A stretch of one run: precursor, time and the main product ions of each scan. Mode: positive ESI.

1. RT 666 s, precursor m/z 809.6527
809.650 = 100 | 807.647 = 6 | 807.550 = 4 | 806.577 = 3 | 678.603 = 3 | 283.250 = 3 | 806.707 = 2 | 158.939 = 2
806.633 = 2 | 739.626 = 2

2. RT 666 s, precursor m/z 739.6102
739.607 = 100 | 737.597 = 10 | 604.564 = 7 | 447.289 = 6 | 737.506 = 5 | 467.298 = 5 | 438.283 = 5 | 525.349 = 4
496.325 = 4 | 409.261 = 3

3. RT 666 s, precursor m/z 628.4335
628.433 = 100 | 350.255 = 19 | 625.528 = 5 | 625.305 = 5 | 625.406 = 5 | 351.261 = 4 | 355.062 = 4 | 223.048 = 4
626.512 = 4 | 625.569 = 4

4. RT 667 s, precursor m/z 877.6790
877.679 = 100 | 874.708 = 46 | 873.711 = 22 | 807.598 = 17 | 875.712 = 15 | 808.599 = 5 | 808.686 = 3 | 226.932 = 2
809.604 = 2 | 158.945 = 1

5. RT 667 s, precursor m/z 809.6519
809.652 = 100 | 678.599 = 13 | 807.639 = 8 | 806.629 = 3 | 806.706 = 2 | 807.538 = 2 | 806.086 = 2 | 807.077 = 2
679.608 = 2 | 739.605 = 2

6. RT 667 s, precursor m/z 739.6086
739.608 = 100 | 737.589 = 6 | 604.563 = 4 | 496.322 = 4 | 467.304 = 4 | 409.262 = 4 | 679.462 = 3 | 525.345 = 2
737.522 = 2 | 438.288 = 2

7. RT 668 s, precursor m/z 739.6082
739.608 = 100 | 438.280 = 3 | 737.597 = 3 | 496.325 = 3 | 467.800 = 2 | 737.536 = 2 | 604.561 = 2 | 409.259 = 2
380.242 = 2 | 409.762 = 2

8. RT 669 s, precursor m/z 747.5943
745.181 = 100 | 678.602 = 82 | 744.845 = 66 | 745.514 = 62 | 679.607 = 33 | 745.850 = 30 | 680.611 = 9 | 747.585 = 4
700.591 = 3 | 681.609 = 2

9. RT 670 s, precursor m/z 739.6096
739.609 = 100 | 678.606 = 2 | 467.307 = 2 | 447.285 = 1 | 438.284 = 1 | 737.513 = 1 | 737.604 = 1 | 467.811 = 1
409.764 = 1 | 496.328 = 1

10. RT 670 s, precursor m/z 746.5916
678.603 = 100 | 744.846 = 55 | 679.606 = 42 | 680.607 = 9 | 700.585 = 4 | 681.616 = 2 | 701.594 = 1

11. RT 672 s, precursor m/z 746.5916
678.603 = 100 | 679.605 = 48 | 744.845 = 40 | 680.610 = 12 | 700.582 = 3 | 681.610 = 2 | 701.585 = 2 | 743.578 = 2

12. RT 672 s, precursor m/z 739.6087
739.609 = 100 | 737.590 = 5 | 678.603 = 3 | 467.303 = 3 | 496.333 = 2 | 679.610 = 2 | 737.517 = 2 | 438.285 = 2
672.594 = 2 | 674.600 = 2

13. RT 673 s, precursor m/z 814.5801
678.601 = 100 | 679.606 = 45 | 680.606 = 16 | 811.661 = 12 | 812.648 = 5 | 812.567 = 4 | 748.641 = 4 | 770.671 = 3
771.669 = 3 | 750.612 = 3

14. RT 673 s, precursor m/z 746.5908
678.601 = 100 | 679.605 = 51 | 744.846 = 36 | 680.607 = 11 | 700.585 = 4 | 681.608 = 1 | 701.584 = 1 | 743.584 = 1

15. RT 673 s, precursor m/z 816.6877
816.688 = 100 | 678.602 = 57 | 679.605 = 29 | 680.609 = 6 | 748.649 = 3 | 813.660 = 3 | 814.658 = 3 | 771.659 = 2
813.559 = 2 | 750.660 = 2

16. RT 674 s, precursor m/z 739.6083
739.604 = 100 | 672.590 = 51 | 674.600 = 29 | 737.595 = 25 | 673.590 = 25 | 678.603 = 19 | 737.523 = 17 | 389.245 = 16
440.386 = 13 | 380.232 = 12

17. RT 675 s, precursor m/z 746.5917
678.601 = 100 | 744.844 = 53 | 679.606 = 46 | 680.605 = 16 | 700.581 = 4 | 681.601 = 3 | 743.593 = 2 | 744.631 = 2
744.669 = 2 | 744.500 = 2

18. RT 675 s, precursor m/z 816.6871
816.687 = 100 | 678.602 = 44 | 679.604 = 15 | 813.663 = 7 | 680.605 = 6 | 814.653 = 4 | 813.577 = 4 | 750.647 = 4
681.602 = 3 | 749.619 = 3

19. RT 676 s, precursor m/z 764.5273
764.527 = 100 | 761.606 = 13 | 762.611 = 9 | 762.671 = 5 | 101.041 = 4 | 698.602 = 4 | 717.577 = 3 | 438.781 = 3
744.841 = 2 | 503.314 = 2

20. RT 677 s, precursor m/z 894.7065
894.707 = 100 | 891.656 = 1 | 892.683 = 1 | 587.557 = 1 | 891.124 = 1

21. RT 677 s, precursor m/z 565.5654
282.266 = 100 | 310.299 = 89 | 327.327 = 34 | 311.301 = 29 | 299.292 = 26 | 281.282 = 26 | 309.314 = 20 | 283.270 = 19
565.565 = 8 | 300.296 = 4

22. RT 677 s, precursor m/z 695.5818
695.583 = 100 | 693.573 = 2 | 624.415 = 2 | 693.471 = 2 | 692.594 = 2 | 693.514 = 1 | 692.473 = 1 | 628.566 = 1
653.531 = 1 | 625.423 = 1

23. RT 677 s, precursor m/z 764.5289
764.528 = 100 | 761.606 = 10 | 762.605 = 7 | 762.648 = 6 | 762.566 = 5 | 761.652 = 5 | 719.577 = 3 | 761.521 = 3
409.262 = 3 | 186.100 = 3

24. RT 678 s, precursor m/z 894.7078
894.708 = 100 | 891.665 = 1 | 892.675 = 1 | 891.283 = 1 | 892.770 = 1

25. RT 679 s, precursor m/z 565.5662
310.299 = 100 | 282.265 = 77 | 311.302 = 21 | 299.295 = 19 | 281.281 = 16 | 283.268 = 15 | 327.326 = 15 | 309.316 = 14
565.565 = 7 | 328.332 = 5

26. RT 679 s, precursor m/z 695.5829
695.583 = 100 | 693.592 = 4 | 693.541 = 3 | 693.465 = 3 | 142.913 = 2 | 692.462 = 2 | 692.556 = 2 | 624.412 = 1
692.633 = 1 | 630.584 = 1

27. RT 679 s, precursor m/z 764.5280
764.527 = 100 | 761.597 = 7 | 762.665 = 7 | 761.668 = 5 | 698.604 = 3 | 694.603 = 3 | 467.304 = 2 | 737.505 = 2
762.045 = 2 | 762.541 = 2

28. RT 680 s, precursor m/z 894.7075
894.708 = 100 | 891.624 = 2 | 723.628 = 1 | 891.933 = 1 | 722.637 = 1 | 755.614 = 1

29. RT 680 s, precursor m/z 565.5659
310.299 = 100 | 282.267 = 99 | 327.325 = 26 | 299.294 = 23 | 311.304 = 20 | 281.281 = 18 | 283.269 = 17 | 309.315 = 11
565.564 = 9 | 328.331 = 7

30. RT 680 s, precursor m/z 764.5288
764.529 = 100 | 694.606 = 12 | 761.671 = 6 | 761.604 = 5 | 762.666 = 5 | 695.618 = 5 | 762.603 = 5 | 761.549 = 3
447.288 = 3 | 438.286 = 2

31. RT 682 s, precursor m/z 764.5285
764.529 = 100 | 694.611 = 16 | 695.615 = 9 | 762.659 = 6 | 761.668 = 4 | 761.625 = 4 | 380.241 = 2 | 719.579 = 2
467.301 = 1 | 525.341 = 1

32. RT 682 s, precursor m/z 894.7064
894.707 = 100 | 891.670 = 2 | 723.624 = 2 | 722.637 = 2 | 756.643 = 2 | 617.561 = 1

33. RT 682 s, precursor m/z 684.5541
616.564 = 100 | 617.567 = 39 | 681.601 = 29 | 682.602 = 10 | 618.573 = 10 | 280.251 = 3 | 680.605 = 3 | 681.506 = 3
664.616 = 2 | 142.912 = 2

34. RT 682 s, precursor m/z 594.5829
236.220 = 100 | 208.187 = 46 | 237.225 = 22 | 254.231 = 18 | 264.254 = 17 | 224.221 = 13 | 196.186 = 12 | 577.576 = 11
209.188 = 9 | 226.198 = 6

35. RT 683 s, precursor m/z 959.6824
959.682 = 100 | 894.706 = 12 | 895.711 = 6 | 173.134 = 3 | 214.135 = 2 | 957.198 = 2 | 115.080 = 1 | 951.631 = 1
243.159 = 1 | 957.712 = 1

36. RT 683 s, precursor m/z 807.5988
807.601 = 100 | 642.582 = 3 | 805.646 = 3 | 804.682 = 3 | 672.587 = 2 | 804.596 = 2 | 643.583 = 2 | 722.631 = 1
669.597 = 1 | 142.914 = 1

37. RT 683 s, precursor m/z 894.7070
894.705 = 100 | 892.687 = 5 | 891.687 = 3 | 891.287 = 2 | 891.616 = 2 | 158.938 = 2 | 892.632 = 2 | 756.652 = 2
891.943 = 2 | 694.618 = 1

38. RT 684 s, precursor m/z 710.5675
642.580 = 100 | 643.583 = 51 | 644.592 = 10 | 707.555 = 3 | 707.472 = 3 | 552.333 = 2 | 663.459 = 2 | 708.592 = 2
551.326 = 2 | 708.483 = 2

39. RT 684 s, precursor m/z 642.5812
642.580 = 100 | 640.450 = 3 | 639.567 = 3 | 639.518 = 3 | 640.601 = 2 | 639.414 = 2 | 640.906 = 2

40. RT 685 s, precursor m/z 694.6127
694.612 = 100 | 623.411 = 4 | 691.577 = 3 | 624.415 = 3 | 625.418 = 2 | 692.575 = 2 | 142.913 = 2 | 692.462 = 1
691.456 = 1 | 677.583 = 1

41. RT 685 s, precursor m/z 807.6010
807.601 = 100 | 101.039 = 3 | 467.243 = 2 | 643.581 = 2 | 764.859 = 2 | 739.612 = 2 | 805.625 = 2 | 805.081 = 1
805.668 = 1 | 524.296 = 1

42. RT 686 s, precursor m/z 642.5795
642.580 = 100 | 640.567 = 3 | 639.545 = 3

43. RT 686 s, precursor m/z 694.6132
694.613 = 100 | 691.459 = 2 | 623.411 = 2 | 691.553 = 2 | 692.584 = 2 | 624.427 = 1 | 691.619 = 1 | 625.415 = 1
142.913 = 1 | 692.465 = 1

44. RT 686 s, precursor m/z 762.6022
694.613 = 100 | 695.617 = 51 | 696.621 = 12 | 762.606 = 3 | 697.627 = 3 | 759.524 = 2 | 409.257 = 2 | 759.618 = 2
759.179 = 2 | 186.103 = 2

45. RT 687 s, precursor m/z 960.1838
960.184 = 100 | 894.714 = 6 | 895.706 = 3 | 890.726 = 2 | 115.084 = 2 | 173.131 = 1 | 347.277 = 1 | 956.679 = 1
957.697 = 1 | 487.324 = 1

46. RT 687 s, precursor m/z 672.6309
264.254 = 100 | 265.257 = 18 | 282.266 = 17 | 252.253 = 10 | 654.619 = 6 | 655.621 = 4 | 283.270 = 4 | 266.262 = 3
253.260 = 3 | 636.604 = 2

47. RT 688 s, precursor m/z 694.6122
694.612 = 100 | 623.407 = 2 | 691.489 = 2 | 692.566 = 1 | 691.589 = 1 | 691.547 = 1 | 692.467 = 1 | 624.419 = 1
625.410 = 1 | 629.576 = 1

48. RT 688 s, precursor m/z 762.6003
694.612 = 100 | 695.618 = 48 | 696.620 = 16 | 697.626 = 2 | 467.299 = 2 | 447.289 = 2 | 759.573 = 2 | 760.609 = 2
409.258 = 2 | 759.659 = 2

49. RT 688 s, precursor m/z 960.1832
960.184 = 100 | 894.705 = 8 | 185.112 = 4 | 895.712 = 3 | 214.135 = 3 | 231.179 = 2 | 891.701 = 2 | 429.275 = 1
957.793 = 1 | 890.720 = 1

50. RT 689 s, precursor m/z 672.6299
264.254 = 100 | 265.257 = 27 | 282.266 = 19 | 252.253 = 12 | 283.269 = 6 | 654.621 = 5 | 253.258 = 4 | 670.620 = 3
655.626 = 3 | 266.261 = 2

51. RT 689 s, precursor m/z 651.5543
651.553 = 100 | 648.117 = 14 | 648.449 = 8 | 264.254 = 5 | 648.784 = 5 | 649.432 = 4 | 142.911 = 3 | 648.555 = 3
649.560 = 3 | 282.225 = 2

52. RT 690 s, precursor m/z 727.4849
727.485 = 100 | 725.527 = 9 | 685.439 = 4 | 725.464 = 4 | 724.618 = 3 | 686.442 = 3 | 725.031 = 2 | 659.386 = 1
687.612 = 1 | 709.540 = 1

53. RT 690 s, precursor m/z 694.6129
694.611 = 100 | 691.551 = 7 | 625.413 = 5 | 623.405 = 4 | 691.460 = 3 | 692.565 = 3 | 624.404 = 3 | 142.914 = 2
74.070 = 2 | 651.527 = 1

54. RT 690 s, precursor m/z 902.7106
902.709 = 100 | 900.642 = 2 | 899.716 = 2 | 226.934 = 1 | 899.635 = 1 | 832.645 = 1

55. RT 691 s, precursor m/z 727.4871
727.486 = 100 | 725.527 = 10 | 685.438 = 6 | 662.606 = 2 | 686.442 = 2 | 724.606 = 2 | 659.385 = 2 | 142.915 = 1
660.400 = 1 | 725.640 = 1

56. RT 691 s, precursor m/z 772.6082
704.619 = 100 | 705.623 = 47 | 706.625 = 13 | 726.607 = 4 | 728.487 = 3 | 729.491 = 3 | 727.605 = 2 | 769.680 = 2
707.625 = 1 | 770.631 = 1

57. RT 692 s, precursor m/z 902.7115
902.712 = 100 | 899.717 = 2 | 898.734 = 2 | 900.545 = 1 | 899.633 = 1 | 900.617 = 1

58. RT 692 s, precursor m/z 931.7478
931.752 = 100 | 929.967 = 4 | 929.721 = 3 | 265.173 = 2

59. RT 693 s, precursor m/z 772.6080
704.619 = 100 | 705.623 = 49 | 706.627 = 12 | 726.599 = 3 | 728.484 = 3 | 707.634 = 3 | 769.567 = 2 | 727.607 = 1
769.658 = 1

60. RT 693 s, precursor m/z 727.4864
727.488 = 100 | 725.533 = 6 | 685.433 = 3 | 660.584 = 2 | 725.625 = 2 | 686.433 = 1 | 661.588 = 1 | 725.478 = 1
659.396 = 1 | 661.378 = 1

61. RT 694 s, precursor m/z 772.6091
704.620 = 100 | 705.623 = 50 | 706.625 = 11 | 726.599 = 4 | 728.489 = 3 | 727.607 = 2 | 707.637 = 1 | 729.488 = 1

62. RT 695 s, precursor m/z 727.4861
727.487 = 100 | 725.529 = 8 | 660.592 = 5 | 685.437 = 2 | 686.449 = 1 | 661.595 = 1 | 725.625 = 1 | 724.614 = 1
674.373 = 1 | 641.372 = 1

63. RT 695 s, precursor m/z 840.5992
704.621 = 100 | 705.621 = 61 | 706.624 = 13 | 726.598 = 3 | 705.550 = 2 | 837.564 = 2 | 621.426 = 2 | 838.679 = 2
505.345 = 2 | 837.664 = 2

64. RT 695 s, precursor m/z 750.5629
705.503 = 100 | 706.507 = 53 | 579.360 = 37 | 453.211 = 16 | 707.512 = 16 | 580.364 = 10 | 327.065 = 9 | 747.519 = 7
748.602 = 7 | 747.624 = 5

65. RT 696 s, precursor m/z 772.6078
704.619 = 100 | 705.622 = 48 | 706.625 = 12 | 728.491 = 5 | 726.598 = 3 | 727.607 = 3 | 707.626 = 2

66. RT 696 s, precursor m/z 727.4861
727.485 = 100 | 725.535 = 4 | 660.594 = 4 | 685.444 = 2 | 661.592 = 1 | 662.602 = 1 | 725.624 = 1 | 724.504 = 1
724.623 = 1 | 725.705 = 1

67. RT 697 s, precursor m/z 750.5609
705.505 = 100 | 706.508 = 57 | 579.357 = 42 | 453.215 = 17 | 707.510 = 16 | 580.359 = 10 | 748.612 = 8 | 747.568 = 6
454.212 = 5 | 708.504 = 5

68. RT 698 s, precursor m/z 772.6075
704.618 = 100 | 705.622 = 51 | 706.625 = 12 | 728.489 = 7 | 726.600 = 4 | 727.610 = 2 | 727.484 = 2 | 707.625 = 2
729.492 = 2 | 360.240 = 1

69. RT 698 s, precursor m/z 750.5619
705.504 = 100 | 706.505 = 60 | 579.359 = 29 | 580.361 = 24 | 707.511 = 19 | 453.221 = 13 | 454.218 = 8 | 748.621 = 6
747.556 = 6 | 327.067 = 5

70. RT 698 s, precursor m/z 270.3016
270.302 = 100 | 186.200 = 24 | 226.233 = 24 | 142.133 = 6 | 102.096 = 5 | 227.237 = 5 | 184.188 = 5 | 134.977 = 5

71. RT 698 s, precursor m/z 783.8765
783.874 = 100 | 705.504 = 15 | 706.511 = 11 | 781.190 = 11 | 579.356 = 7 | 719.638 = 6 | 764.191 = 6 | 496.331 = 6
453.216 = 5 | 780.514 = 5

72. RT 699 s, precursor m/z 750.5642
705.505 = 100 | 706.506 = 57 | 579.360 = 37 | 580.363 = 19 | 453.213 = 17 | 707.510 = 13 | 454.219 = 8 | 327.070 = 7
748.591 = 5 | 581.367 = 4

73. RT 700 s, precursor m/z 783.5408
783.539 = 100 | 705.501 = 20 | 706.504 = 9 | 712.623 = 9 | 781.544 = 8 | 409.255 = 6 | 781.658 = 6 | 713.628 = 5
380.244 = 5 | 714.647 = 5

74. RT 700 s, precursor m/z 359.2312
359.233 = 100 | 313.184 = 5 | 357.180 = 5 | 117.931 = 5

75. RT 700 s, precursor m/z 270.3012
270.301 = 100 | 186.200 = 30 | 226.237 = 27 | 268.249 = 6 | 125.067 = 5

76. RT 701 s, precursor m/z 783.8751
783.875 = 100 | 712.623 = 14 | 705.500 = 12 | 764.524 = 6 | 713.623 = 6 | 706.504 = 6 | 781.626 = 5 | 714.641 = 5
718.625 = 4 | 579.362 = 4

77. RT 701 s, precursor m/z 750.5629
705.502 = 100 | 706.505 = 52 | 579.362 = 31 | 707.507 = 22 | 580.357 = 15 | 453.215 = 13 | 686.627 = 8 | 454.215 = 7
327.066 = 6 | 747.536 = 5

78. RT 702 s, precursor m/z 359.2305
359.232 = 100 | 358.346 = 5

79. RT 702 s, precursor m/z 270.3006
270.302 = 100 | 226.237 = 33 | 186.203 = 21 | 187.209 = 6

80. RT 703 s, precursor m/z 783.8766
783.877 = 100 | 705.507 = 15 | 713.627 = 14 | 712.630 = 13 | 714.643 = 10 | 715.638 = 5 | 706.513 = 5 | 781.207 = 5
782.190 = 4 | 780.651 = 3

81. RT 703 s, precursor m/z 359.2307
359.231 = 100 | 357.190 = 5 | 357.237 = 4

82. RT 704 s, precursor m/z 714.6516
714.651 = 100 | 643.586 = 8 | 712.622 = 4 | 644.584 = 4 | 711.619 = 2 | 711.521 = 2 | 711.435 = 1 | 684.614 = 1
648.588 = 1 | 712.522 = 1

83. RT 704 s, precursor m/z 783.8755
783.875 = 100 | 712.625 = 20 | 714.647 = 17 | 713.628 = 14 | 715.654 = 8 | 705.505 = 7 | 706.508 = 5 | 781.186 = 3
644.591 = 3 | 409.259 = 3

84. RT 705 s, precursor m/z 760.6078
692.620 = 100 | 693.622 = 51 | 694.624 = 16 | 689.619 = 5 | 705.501 = 4 | 714.599 = 4 | 757.683 = 3 | 757.620 = 3
695.621 = 2 | 579.370 = 2

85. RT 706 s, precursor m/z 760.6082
692.619 = 100 | 693.620 = 51 | 694.622 = 14 | 689.625 = 5 | 757.670 = 4 | 705.501 = 3 | 714.596 = 2 | 695.632 = 2
757.575 = 2 | 715.602 = 1

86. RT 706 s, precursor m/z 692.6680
643.614 = 100 | 365.344 = 91 | 661.624 = 81 | 322.337 = 58 | 662.624 = 51 | 644.614 = 50 | 296.282 = 41 | 689.625 = 28
290.271 = 20 | 635.641 = 19

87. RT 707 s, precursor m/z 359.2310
359.231 = 100 | 357.191 = 11 | 316.922 = 5

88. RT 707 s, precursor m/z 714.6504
714.650 = 100 | 644.593 = 4 | 645.600 = 2 | 712.606 = 2 | 643.585 = 1 | 711.607 = 1 | 711.541 = 1 | 646.600 = 1

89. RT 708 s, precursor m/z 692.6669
643.614 = 100 | 661.623 = 82 | 365.345 = 78 | 644.617 = 56 | 662.629 = 39 | 689.625 = 37 | 322.337 = 35 | 296.283 = 24
366.340 = 20 | 279.257 = 19

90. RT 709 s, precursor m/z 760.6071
692.619 = 100 | 693.622 = 46 | 694.622 = 13 | 689.625 = 7 | 714.598 = 3 | 757.662 = 3 | 688.621 = 2 | 719.520 = 2
758.651 = 2 | 695.612 = 2

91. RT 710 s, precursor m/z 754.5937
686.608 = 100 | 687.613 = 52 | 688.619 = 32 | 618.577 = 15 | 689.628 = 15 | 692.620 = 7 | 619.585 = 7 | 706.505 = 6
751.575 = 4 | 709.600 = 3

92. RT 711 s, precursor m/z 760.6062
692.619 = 100 | 693.622 = 54 | 694.627 = 14 | 689.624 = 10 | 688.615 = 4 | 757.680 = 4 | 714.599 = 4 | 690.633 = 3
719.524 = 3 | 695.629 = 3

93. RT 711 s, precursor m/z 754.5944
686.607 = 100 | 687.609 = 56 | 688.618 = 20 | 618.580 = 18 | 619.583 = 9 | 689.629 = 7 | 706.505 = 5 | 692.621 = 5
620.578 = 4 | 705.506 = 3

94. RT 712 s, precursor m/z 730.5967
662.608 = 100 | 727.485 = 54 | 663.613 = 44 | 728.489 = 30 | 664.615 = 13 | 661.606 = 3 | 660.594 = 3 | 661.399 = 2
686.447 = 2 | 665.612 = 2

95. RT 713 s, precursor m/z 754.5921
686.610 = 100 | 687.611 = 60 | 618.586 = 38 | 688.617 = 30 | 619.586 = 21 | 689.624 = 7 | 692.619 = 6 | 706.516 = 6
708.596 = 6 | 751.503 = 5

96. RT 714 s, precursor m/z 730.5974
662.607 = 100 | 663.609 = 44 | 727.484 = 39 | 728.491 = 28 | 664.614 = 7 | 728.613 = 2 | 727.595 = 2 | 623.413 = 2
686.437 = 2 | 665.623 = 1

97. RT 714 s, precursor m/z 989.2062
989.207 = 100 | 214.136 = 4 | 243.159 = 4 | 173.131 = 4 | 985.647 = 3 | 986.729 = 2

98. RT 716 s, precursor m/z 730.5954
662.607 = 100 | 727.486 = 46 | 663.610 = 45 | 728.488 = 27 | 664.616 = 11 | 686.431 = 5 | 728.636 = 4 | 727.623 = 3
662.394 = 3 | 661.598 = 3

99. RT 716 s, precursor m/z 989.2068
989.206 = 100 | 986.219 = 4 | 173.130 = 4 | 231.176 = 2 | 115.082 = 2 | 869.772 = 2 | 985.777 = 2

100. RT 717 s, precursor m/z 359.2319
359.231 = 100 | 357.189 = 7 | 177.066 = 4 | 226.933 = 4

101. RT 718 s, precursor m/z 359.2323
359.231 = 100 | 357.185 = 7 | 158.938 = 5

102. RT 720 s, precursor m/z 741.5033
741.500 = 100 | 739.609 = 9 | 738.640 = 6 | 675.612 = 4 | 670.596 = 4 | 738.846 = 4 | 674.612 = 4 | 739.181 = 4
673.398 = 4 | 739.506 = 3

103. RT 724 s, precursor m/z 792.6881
792.687 = 100 | 789.728 = 6 | 790.702 = 4 | 656.602 = 4 | 788.708 = 3 | 659.379 = 3 | 142.913 = 2 | 791.076 = 2
625.425 = 2 | 155.841 = 2

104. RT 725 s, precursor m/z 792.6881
792.689 = 100 | 789.714 = 3 | 790.681 = 2 | 656.595 = 2 | 657.601 = 1 | 790.585 = 1 | 661.408 = 1 | 791.069 = 1
736.645 = 1 | 789.443 = 1

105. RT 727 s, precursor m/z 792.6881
792.688 = 100 | 789.619 = 2 | 789.726 = 2 | 655.434 = 2 | 790.637 = 1 | 789.573 = 1 | 721.653 = 1 | 723.621 = 1
790.581 = 1 | 142.911 = 1

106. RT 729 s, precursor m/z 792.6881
792.688 = 100 | 563.466 = 3 | 625.425 = 3 | 790.563 = 2 | 626.427 = 2 | 790.667 = 2 | 627.431 = 1 | 789.664 = 1
164.899 = 1 | 624.406 = 1

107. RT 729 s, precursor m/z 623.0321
623.032 = 100 | 540.003 = 78 | 477.986 = 32 | 558.014 = 23 | 393.963 = 14 | 475.991 = 13 | 455.986 = 12 | 413.971 = 11
541.008 = 10 | 415.965 = 10

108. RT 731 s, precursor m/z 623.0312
623.032 = 100 | 540.004 = 76 | 477.986 = 29 | 558.016 = 24 | 393.965 = 15 | 475.987 = 15 | 415.967 = 15 | 413.970 = 12
455.983 = 12 | 331.944 = 10

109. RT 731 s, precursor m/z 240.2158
198.201 = 100 | 240.216 = 12 | 199.206 = 10 | 114.099 = 9 | 128.115 = 9 | 123.086 = 5 | 109.072 = 5 | 97.071 = 4
100.078 = 4 | 196.188 = 4

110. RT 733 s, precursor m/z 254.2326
212.218 = 100 | 254.230 = 12 | 97.069 = 9 | 213.222 = 8 | 156.151 = 7 | 210.203 = 7 | 137.104 = 6 | 213.092 = 6
95.053 = 5 | 128.116 = 4

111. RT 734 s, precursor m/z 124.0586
124.059 = 100 | 83.026 = 31 | 107.029 = 17 | 122.063 = 9 | 80.016 = 8 | 116.942 = 6 | 101.918 = 5

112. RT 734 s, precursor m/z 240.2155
198.201 = 100 | 199.205 = 15 | 128.116 = 11 | 83.051 = 8 | 240.215 = 8 | 100.080 = 7 | 111.086 = 5 | 69.032 = 4
114.097 = 4 | 123.087 = 4

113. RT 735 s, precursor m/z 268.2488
226.236 = 100 | 268.248 = 21 | 186.199 = 20 | 69.033 = 11 | 227.238 = 10 | 100.079 = 7 | 97.068 = 7 | 170.165 = 6
142.133 = 6 | 128.115 = 4

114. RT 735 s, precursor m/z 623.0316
623.032 = 100 | 540.004 = 77 | 477.985 = 30 | 558.015 = 25 | 475.990 = 19 | 393.964 = 17 | 455.981 = 13 | 413.969 = 10
541.005 = 9 | 415.964 = 9

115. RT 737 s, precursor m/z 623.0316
623.032 = 100 | 540.004 = 79 | 477.985 = 33 | 558.015 = 28 | 393.964 = 19 | 475.990 = 17 | 455.983 = 16 | 415.966 = 12
413.970 = 11 | 331.942 = 10

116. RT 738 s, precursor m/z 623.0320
623.032 = 100 | 540.004 = 86 | 477.985 = 32 | 558.015 = 26 | 475.990 = 20 | 393.963 = 18 | 455.981 = 15 | 415.965 = 12
413.972 = 11 | 331.943 = 10

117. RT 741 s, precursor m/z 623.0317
623.032 = 100 | 540.004 = 89 | 477.984 = 32 | 558.015 = 25 | 393.964 = 17 | 475.989 = 17 | 455.982 = 14 | 415.966 = 11
413.969 = 11 | 541.006 = 9

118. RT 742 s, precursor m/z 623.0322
623.032 = 100 | 540.004 = 80 | 477.985 = 30 | 558.014 = 28 | 475.989 = 18 | 393.963 = 17 | 455.982 = 16 | 413.971 = 13
415.966 = 10 | 331.943 = 9

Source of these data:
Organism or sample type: Rivulariaceae (cyanobacteria)
Instrument: maXis
Method: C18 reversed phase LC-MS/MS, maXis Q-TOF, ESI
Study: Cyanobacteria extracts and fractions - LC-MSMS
